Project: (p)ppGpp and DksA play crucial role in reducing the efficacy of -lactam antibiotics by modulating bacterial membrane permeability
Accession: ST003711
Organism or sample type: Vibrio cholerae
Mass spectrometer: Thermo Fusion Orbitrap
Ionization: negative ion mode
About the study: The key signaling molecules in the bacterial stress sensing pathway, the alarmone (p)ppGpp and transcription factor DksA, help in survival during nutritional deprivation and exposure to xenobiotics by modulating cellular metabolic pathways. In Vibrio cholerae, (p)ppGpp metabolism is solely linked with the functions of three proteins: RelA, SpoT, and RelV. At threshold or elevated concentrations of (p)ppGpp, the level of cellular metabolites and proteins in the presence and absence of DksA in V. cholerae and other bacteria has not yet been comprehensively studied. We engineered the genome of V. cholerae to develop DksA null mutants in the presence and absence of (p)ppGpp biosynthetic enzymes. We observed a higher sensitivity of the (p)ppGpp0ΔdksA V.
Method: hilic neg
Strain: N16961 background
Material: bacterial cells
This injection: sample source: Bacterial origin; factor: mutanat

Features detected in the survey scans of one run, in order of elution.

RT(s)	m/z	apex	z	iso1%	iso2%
418	151.0400	5.9e3	-	-	-
418	624.7460	5.5e3	-	-	-
418	141.0555	5.3e3	-	-	-
419	278.9292	2.3e4	-	-	-
419	99.0062	2.2e4	-	-	-
419	167.8775	1.5e4	-	-	-
419	346.7888	9.6e3	-	-	-
419	368.8931	7.8e3	-	-	-
419	586.7903	6.4e3	-	-	-
419	118.0409	6.0e3	-	-	-
419	93.0092	5.7e3	-	-	-
419	162.9398	5.6e3	-	-	-
419	344.8487	5.2e3	-	-	-
419	682.7695	4.8e3	-	-	-
421	178.8429	1.5e4	-	-	-
421	134.9255	1.5e4	-	-	-
421	326.8253	1.3e4	-	-	-
421	334.8958	1.2e4	-	-	-
421	228.8481	9.5e3	-	-	-
421	432.8727	6.3e3	-	-	-
421	92.0252	5.8e3	-	-	-
421	602.7642	5.6e3	-	-	-
421	310.7939	5.3e3	-	-	-
421	90.9356	5.1e3	-	-	-
423	270.8588	3.9e4	-	-	-
423	296.8824	3.6e4	-	-	-
423	160.9492	2.6e4	-	-	-
423	334.8384	2.4e4	-	-	-
423	432.8153	2.1e4	-	-	-
423	370.8334	2.1e4	-	-	-
423	236.8612	2.1e4	-	-	-
423	169.8771	1.7e4	-	-	-
423	272.8562	1.6e4	-	-	-
423	254.8907	1.3e4	-	-	-
423	530.7927	1.3e4	-	-	-
423	116.9594	1.3e4	-	-	-
423	106.0409	1.3e4	-	-	-
423	468.8105	1.2e4	-	-	-
423	468.7919	9.3e3	-	-	-
423	424.8023	8.8e3	-	-	-
423	336.8367	8.0e3	-	-	-
423	408.7709	7.9e3	-	-	-
423	370.8151	7.6e3	-	-	-
423	664.7470	6.9e3	-	-	-
423	434.8134	6.5e3	-	-	-
423	354.8201	4.9e3	-	-	-
425	350.8697	4.3e4	-	-	-
425	394.8595	3.6e4	-	-	-
425	448.8468	2.7e4	-	-	-
425	492.8368	2.1e4	-	-	-
425	352.8678	1.3e4	-	-	-
425	566.7875	1.3e4	-	-	-
425	396.8575	9.5e3	-	-	-
425	298.8806	8.8e3	-	-	-
425	478.8206	8.2e3	-	-	-
425	336.8541	6.9e3	-	-	-
425	380.8438	5.5e3	-	-	-
427	280.8875	4.5e4	-	-	-
427	157.0150	3.4e4	2	36	-
427	118.9306	2.2e4	-	-	-
427	590.8136	2.0e4	-	-	-
427	546.8239	1.5e4	-	-	-
427	288.8874	1.2e4	-	-	-
427	450.8452	1.1e4	-	-	-
427	282.8857	1.0e4	-	-	-
427	628.7696	9.5e3	-	-	-
427	494.8344	8.8e3	-	-	-
427	144.9544	8.7e3	-	-	-
427	134.9444	8.3e3	-	-	-
427	674.7756	8.0e3	-	-	-
427	120.9276	7.1e3	-	-	-
427	646.7949	6.6e3	-	-	-
427	160.9680	6.2e3	-	-	-
427	576.7977	5.7e3	-	-	-
428	378.8646	5.3e4	-	-	-
428	550.8784	5.1e4	-	-	-
428	492.8553	5.1e4	-	-	-
428	114.9801	5.0e4	-	-	-
428	134.9432	5.0e4	-	-	-
428	328.9006	4.7e4	-	-	-
428	672.7960	4.5e4	-	-	-
428	452.9015	4.5e4	-	-	-
428	648.8556	4.5e4	-	-	-
428	476.8415	4.0e4	-	-	-
428	324.9138	3.8e4	-	-	-
428	396.8939	3.4e4	-	-	-
428	139.9755	3.2e4	-	-	-
428	384.8672	3.0e4	-	-	-
428	494.8709	3.0e4	-	-	-
428	286.8900	2.8e4	-	-	-
428	426.8776	2.8e4	-	-	-
428	156.4683	2.7e4	-	-	-
428	157.5158	2.7e4	-	-	-
428	356.9412	2.6e4	-	-	-
428	330.8981	2.6e4	-	-	-
428	354.9245	2.4e4	-	-	-
428	242.9505	2.4e4	-	-	-
428	298.9169	2.4e4	-	-	-
428	688.7907	2.4e4	-	-	-
428	482.8441	2.2e4	-	-	-
